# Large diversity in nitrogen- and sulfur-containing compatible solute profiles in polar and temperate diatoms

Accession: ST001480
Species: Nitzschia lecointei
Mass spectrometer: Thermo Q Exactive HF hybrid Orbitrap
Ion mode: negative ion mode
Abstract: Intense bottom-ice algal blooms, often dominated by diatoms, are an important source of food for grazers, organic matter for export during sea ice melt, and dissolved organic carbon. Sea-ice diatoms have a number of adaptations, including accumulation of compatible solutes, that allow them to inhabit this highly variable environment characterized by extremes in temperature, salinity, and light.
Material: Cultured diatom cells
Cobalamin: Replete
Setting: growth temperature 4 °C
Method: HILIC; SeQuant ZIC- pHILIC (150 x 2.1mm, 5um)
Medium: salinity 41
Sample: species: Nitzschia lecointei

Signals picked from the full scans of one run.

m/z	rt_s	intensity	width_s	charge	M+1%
141.001	84	1.7e5	30	-	-
80.011	84	1.2e5	18	-	-
265.148	84	1.1e5	7	-	-
118.040	85	3.2e5	13	-	-
171.067	85	2.1e5	17	-	-
159.067	85	2.1e5	16	-	-
198.078	85	1.8e5	10	-	-
157.051	85	1.7e5	11	-	-
129.091	85	1.3e5	9	-	-
283.638	85	1.0e5	8	-	-
136.891	86	1.1e5	10	-	-
60.869	87	5.2e5	4	-	-
61.017	87	1.8e5	11	-	-
146.965	87	1.6e5	8	-	-
60.957	88	3.2e5	49	-	-
88.987	89	1.3e5	14	-	-
82.040	91	7.0e5	4	-	-
82.029	91	3.9e5	6	-	-
65.997	91	1.6e5	12	-	-
95.024	91	1.6e5	11	-	-
87.008	91	1.1e5	10	-	-
61.004	92	2.1e5	15	-	-
228.932	92	9.3e4	5	-	-
178.902	94	1.6e5	16	-	-
121.051	95	3.2e5	12	-	-
133.051	95	2.5e5	22	-	-
96.056	95	1.2e5	11	-	-
137.940	97	1.7e5	6	-	-
154.946	98	1.4e5	21	-	-
227.579	99	2.0e5	16	-	-
138.066	100	1.3e5	10	-	-
474.968	101	1.8e5	4	-	-
122.967	102	1.2e5	16	-	-
82.040	103	5.0e5	7	-	-
145.051	103	4.6e5	5	-	-
92.024	103	4.1e5	5	-	-
82.029	103	3.5e5	6	-	-
111.055	103	3.2e5	10	-	-
268.983	103	3.1e5	5	-	-
163.062	103	2.9e5	12	-	-
110.035	103	2.8e5	8	-	-
136.051	103	2.7e5	14	-	-
171.067	103	2.4e5	16	-	-
130.040	103	2.3e5	14	-	-
65.997	103	2.1e5	7	-	-
124.051	103	1.9e5	8	-	-
107.024	103	1.5e5	39	-	-
99.019	103	1.5e5	7	-	-
477.306	103	9.9e4	7	-	-
60.869	104	6.5e5	16	-	-
311.169	104	5.7e5	7	-	-
325.185	104	3.7e5	13	-	-
312.973	104	2.1e5	5	-	-
297.153	104	5.9e5	6	1	30
129.091	104	1.1e5	6	-	-
96.959	105	5.2e5	6	-	-
102.055	105	1.7e5	121	-	-
60.979	105	1.7e5	4	-	-
281.122	107	3.2e5	6	-	-
267.106	107	3.1e5	6	-	-
61.005	107	2.4e5	12	-	-
90.970	107	1.7e5	77	-	-
60.978	108	2.4e5	23	-	-
61.010	108	2.2e5	20	-	-
295.138	108	2.1e5	6	-	-
132.056	109	6.0e5	11	-	-
147.067	109	1.5e5	33	-	-
241.091	110	1.6e5	6	-	-
148.952	111	3.2e5	5	-	-
253.218	111	1.7e5	6	-	-
371.078	111	1.4e5	9	-	-
138.910	111	1.3e5	23	-	-
227.202	112	6.5e5	8	-	-
118.992	112	4.7e5	7	-	-
225.186	112	2.1e5	4	-	-
123.901	112	1.3e5	16	-	-
137.940	112	1.2e5	9	-	-
136.891	112	1.1e5	8	-	-
269.213	113	4.8e5	6	-	-
235.170	113	1.6e5	15	-	-
293.176	114	5.6e5	14	-	-
322.244	114	2.9e5	5	-	-
435.412	115	2.3e5	5	-	-
61.017	115	1.8e5	13	-	-
221.155	115	9.9e4	7	-	-
61.036	116	3.3e5	20	-	-
227.574	116	2.0e5	15	-	-
241.181	116	1.9e5	9	-	-
138.066	116	1.7e5	9	-	-
261.150	116	4.3e5	6	-	-
347.187	116	2.8e5	18	-	-
291.197	116	2.8e5	6	-	-
267.197	116	2.4e5	10	-	-
401.088	116	2.1e5	7	-	-
297.171	116	1.7e5	5	-	-
100.039	116	1.3e5	22	-	-
234.566	116	1.1e5	9	-	-
363.219	116	9.3e4	4	-	-
87.008	116	9.3e4	5	-	-
331.192	117	2.7e5	14	-	-
271.228	117	2.4e5	7	-	-
277.181	117	1.7e5	6	-	-
183.139	117	1.1e5	5	-	-
247.134	118	2.8e5	5	-	-
549.239	118	1.5e5	5	-	-
249.178	118	1.4e5	6	-	-
547.223	119	3.8e5	7	-	-
551.254	119	3.8e5	8	-	-
185.154	119	3.5e5	10	-	-
193.100	119	3.1e5	5	-	-
307.192	119	2.0e5	7	-	-
187.134	119	1.6e5	10	-	-
60.967	119	1.6e5	17	-	-
265.181	119	1.5e5	11	-	-
527.254	120	7.0e5	8	1	31
263.166	120	6.3e5	8	1	20
186.154	120	3.3e5	5	-	-
129.091	120	7.9e4	6	-	-
234.064	121	5.0e5	9	-	-
173.118	121	4.1e5	6	-	-
294.179	121	1.6e5	15	-	-
253.145	121	1.5e5	7	-	-
335.223	121	1.2e5	8	-	-
115.039	121	8.2e4	7	-	-
227.571	122	2.1e5	14	-	-
233.118	122	1.5e5	5	-	-
247.072	122	1.5e5	7	-	-
109.040	123	6.6e5	5	-	-
120.056	123	5.5e5	6	-	-
355.249	123	4.7e5	10	-	-
130.040	123	4.6e5	6	-	-
105.045	123	4.1e5	6	-	-
118.040	123	3.8e5	7	-	-
121.051	123	3.7e5	6	-	-
171.067	123	3.0e5	10	-	-
163.062	123	1.9e5	3	-	-
315.254	123	1.7e5	5	-	-
293.140	123	1.3e5	14	-	-
354.234	123	1.2e5	5	-	-
365.197	124	5.1e5	23	1	30
363.182	124	2.5e5	15	-	-
323.187	124	2.5e5	9	-	-
243.197	124	2.4e5	8	-	-
283.192	124	2.0e5	7	-	-
227.057	124	1.2e5	4	-	-
171.132	124	1.2e5	5	-	-
279.161	125	3.8e5	8	-	-
221.118	125	1.9e5	5	-	-
309.208	126	4.7e5	14	-	-
591.249	126	2.5e5	7	-	-
313.239	126	2.0e5	13	-	-
60.869	127	6.6e5	7	-	-
199.134	127	2.7e5	20	-	-
159.102	127	1.8e5	6	-	-
227.574	128	1.9e5	11	-	-
220.049	128	1.7e5	7	-	-
169.098	128	8.8e4	8	-	-
207.102	129	3.6e5	7	-	-
60.979	129	2.0e5	10	-	-
60.973	129	1.8e5	42	-	-
61.005	129	1.7e5	6	-	-
112.985	130	5.1e5	8	-	-
283.155	130	3.9e5	7	-	-
607.245	130	2.5e5	8	-	-
169.086	130	1.6e5	8	-	-
331.250	130	1.1e5	6	-	-
141.091	130	7.6e4	8	-	-
89.042	131	1.0e5	6	-	-
201.113	131	9.8e4	11	-	-
185.027	132	1.5e5	12	-	-
128.034	132	1.5e5	27	-	-
356.250	133	1.7e5	6	-	-
100.039	133	1.2e5	4	-	-
114.935	135	7.2e5	39	-	-
116.906	135	5.0e5	7	-	-
118.903	135	4.7e5	6	-	-
351.218	135	3.3e5	6	-	-
483.261	135	3.2e5	7	1	44
295.155	135	2.5e5	12	-	-
327.218	135	1.5e5	12	-	-
215.165	135	1.5e5	8	-	-
120.900	136	2.1e5	6	-	-
193.087	136	1.8e5	4	-	-
185.118	136	1.4e5	10	-	-
206.163	136	1.3e5	5	-	-
123.901	136	1.3e5	16	-	-
141.001	137	1.3e5	21	-	-
89.023	137	9.5e4	18	-	-
61.027	138	4.1e5	42	-	-
145.086	138	3.4e5	6	-	-
65.997	138	1.8e5	11	-	-
339.182	138	1.2e5	8	-	-
60.869	138	5.7e5	11	-	-
199.007	138	1.5e5	8	-	-
219.175	138	1.0e5	11	-	-
213.041	139	2.7e5	12	-	-
93.033	140	3.9e5	26	-	-
137.024	140	2.6e5	8	-	-
82.040	141	5.0e5	9	-	-
180.033	141	4.5e5	6	-	-
65.013	141	3.8e5	6	-	-
145.051	141	3.5e5	15	-	-
129.055	141	3.5e5	10	-	-
61.004	141	3.0e5	29	-	-
179.034	141	2.2e5	6	-	-
110.035	141	1.9e5	8	-	-
87.008	141	1.2e5	8	-	-
111.019	141	1.1e5	13	-	-
82.029	142	3.6e5	8	-	-
181.087	142	3.1e5	8	-	-
68.013	142	2.5e5	7	-	-
138.066	142	1.8e5	24	-	-
171.012	143	3.8e5	22	-	-
163.076	143	1.5e5	14	-	-
157.086	144	2.0e5	4	-	-
171.102	146	5.1e5	24	-	-
499.256	146	2.8e5	7	-	-
383.096	147	6.1e5	7	-	-
239.129	147	1.3e5	10	-	-
100.039	147	1.2e5	23	-	-
105.045	148	2.8e5	7	-	-
172.957	149	2.4e5	20	-	-
115.003	149	9.6e4	12	-	-
61.017	150	2.8e5	32	-	-
154.087	150	2.2e5	10	-	-
138.019	150	1.9e5	24	-	-
137.940	150	1.6e5	11	-	-
138.910	150	1.2e5	7	-	-
206.163	150	1.1e5	7	-	-
91.029	151	6.8e5	4	-	-
148.051	151	2.9e5	5	-	-
68.013	151	2.8e5	9	-	-
61.998	151	1.8e5	6	-	-
206.033	152	4.0e5	6	-	-
457.209	152	2.0e5	5	-	-
193.066	152	1.8e5	31	-	-
61.036	153	3.0e5	47	-	-
227.201	153	9.6e4	7	-	-
515.250	154	2.9e5	10	-	-
169.008	154	2.5e5	7	-	-
116.079	154	1.8e5	4	-	-
228.161	154	1.5e5	4	-	-
187.134	154	1.4e5	5	-	-
131.070	155	3.8e5	7	-	-
227.567	156	2.1e5	23	-	-
61.027	157	2.5e5	7	-	-
115.039	157	1.4e5	14	-	-
154.947	157	1.3e5	11	-	-
87.008	157	1.1e5	13	-	-
128.034	157	9.0e4	5	-	-
135.044	158	3.1e5	6	-	-
471.155	159	1.2e5	4	-	-
183.102	160	5.7e5	5	-	-
155.071	160	3.4e5	5	-	-
481.139	160	3.0e5	5	-	-
143.070	160	2.4e5	5	-	-
311.151	160	2.3e5	7	-	-
531.245	161	7.1e5	4	1	29
74.990	161	6.1e5	5	-	-
159.102	161	4.3e5	6	-	-
397.187	161	3.9e5	4	-	-
383.208	161	3.7e5	5	-	-
381.193	161	3.6e5	4	-	-
157.086	161	3.5e5	8	-	-
365.198	161	3.4e5	4	-	-
367.213	161	2.7e5	4	-	-
92.021	161	2.6e5	3	-	-
323.150	161	2.4e5	5	-	-
163.076	161	2.2e5	7	-	-
167.087	161	2.1e5	6	-	-
277.145	161	1.9e5	8	-	-
199.097	161	1.8e5	5	-	-
129.055	161	1.7e5	8	-	-
141.055	161	1.6e5	7	-	-
99.044	161	8.9e4	7	-	-
312.171	162	3.1e5	4	-	-
61.027	162	3.0e5	28	-	-
60.869	163	7.1e5	5	-	-
281.108	163	2.8e5	6	-	-
661.308	163	1.1e5	4	-	-
165.019	164	3.4e5	13	-	-
233.155	164	1.2e5	9	-	-
92.024	165	6.3e5	7	-	-
82.040	165	6.3e5	6	-	-
105.045	165	5.1e5	6	-	-
120.056	165	5.0e5	5	-	-
123.055	165	4.3e5	6	-	-
134.035	165	4.1e5	8	-	-
148.051	165	4.0e5	5	-	-
81.045	165	3.9e5	6	-	-
136.051	165	3.7e5	6	-	-
130.040	165	3.4e5	10	-	-
150.066	165	3.2e5	8	-	-
118.040	165	3.1e5	16	-	-
107.024	165	2.9e5	5	-	-
133.051	165	2.8e5	5	-	-
163.062	165	2.8e5	4	-	-
159.067	165	2.3e5	5	-	-
147.067	165	2.0e5	6	-	-
110.035	165	1.8e5	11	-	-
194.939	165	1.0e5	6	-	-
122.967	167	1.8e5	13	-	-
84.008	167	1.7e5	41	-	-
60.869	168	6.0e5	7	-	-
210.059	168	2.8e5	19	-	-
157.012	168	9.0e4	7	-	-
90.970	170	2.3e5	24	-	-
188.939	170	1.8e5	10	-	-
60.974	170	1.4e5	8	-	-
114.019	170	1.4e5	29	-	-
64.000	172	1.5e5	25	-	-
60.967	172	1.3e5	12	-	-
60.957	173	2.6e5	10	-	-
357.062	174	1.5e5	6	-	-
128.034	175	1.8e5	42	-	-
138.066	175	1.2e5	6	-	-
159.067	175	1.0e5	9	-	-
137.940	175	8.2e4	6	-	-
227.563	176	2.1e5	20	-	-
141.001	176	1.5e5	51	-	-
123.901	176	1.7e5	26	-	-
88.039	176	1.6e5	36	-	-
206.163	176	1.2e5	9	-	-
293.177	176	9.9e4	6	-	-
339.904	177	3.3e5	22	-	-
111.055	177	1.7e5	17	-	-
133.051	177	1.5e5	7	-	-
61.004	178	2.9e5	29	-	-
61.005	178	2.2e5	14	-	-
162.959	178	1.2e5	25	-	-
80.011	178	1.1e5	12	-	-
75.008	180	6.8e5	32	-	-
133.991	180	3.9e5	28	-	-
297.153	180	1.3e5	24	-	-
227.202	180	1.2e5	7	-	-
138.910	180	1.2e5	12	-	-
99.019	180	1.1e5	15	-	-
132.056	181	6.8e5	3	-	-
120.056	181	4.6e5	4	-	-
195.905	181	2.1e5	39	-	-
100.039	181	1.1e5	17	-	-
272.884	183	1.6e5	73	-	-
227.565	184	1.9e5	28	-	-
84.008	186	2.0e5	40	-	-
60.974	186	1.5e5	13	-	-
133.051	187	2.1e5	8	-	-
194.940	188	1.3e5	25	-	-
188.939	188	1.5e5	35	-	-
60.869	189	7.0e5	13	-	-
95.024	189	1.5e5	7	-	-
131.035	191	1.8e5	8	-	-
171.067	192	3.1e5	4	-	-
61.027	192	3.0e5	17	-	-
186.078	192	1.6e5	8	-	-
134.894	192	1.4e5	13	-	-
206.163	192	1.4e5	8	-	-
121.040	194	3.4e5	26	-	-
134.046	195	5.7e5	37	-	-
239.140	197	1.1e5	5	-	-
61.005	198	2.1e5	17	-	-
111.055	198	1.3e5	12	-	-
157.086	198	9.4e4	7	-	-
60.983	199	6.8e5	6	-	-
138.019	199	1.6e5	35	-	-
60.979	199	2.7e5	52	-	-
102.055	199	1.6e5	58	-	-
284.268	200	4.6e5	228	-	-
61.027	200	3.2e5	7	-	-
297.153	200	1.5e5	22	-	-
64.000	200	1.4e5	7	-	-
227.202	200	1.4e5	24	-	-
219.175	200	1.0e5	11	-	-
82.029	202	2.6e5	22	-	-
60.967	202	2.2e5	9	-	-
115.075	202	1.6e5	60	-	-
110.035	202	1.4e5	10	-	-
95.024	202	1.2e5	12	-	-
133.051	203	2.0e5	11	-	-
163.062	203	2.0e5	5	-	-
157.051	203	1.9e5	7	-	-
81.045	204	1.7e5	13	-	-
228.932	204	1.2e5	14	-	-
92.024	205	3.7e5	6	-	-
65.013	205	2.9e5	7	-	-
68.013	205	2.4e5	19	-	-
136.051	205	1.9e5	12	-	-
99.019	205	1.5e5	9	-	-
138.067	205	1.4e5	7	-	-
114.019	205	1.4e5	10	-	-
125.035	205	1.3e5	6	-	-
107.024	205	1.2e5	12	-	-
111.019	207	1.0e5	18	-	-
60.957	208	2.7e5	6	-	-
162.959	208	1.5e5	15	-	-
165.078	210	3.6e5	22	-	-
61.998	210	2.2e5	10	-	-
64.000	210	1.5e5	9	-	-
138.910	211	1.2e5	12	-	-
134.894	211	1.1e5	11	-	-
194.939	211	1.8e5	47	-	-
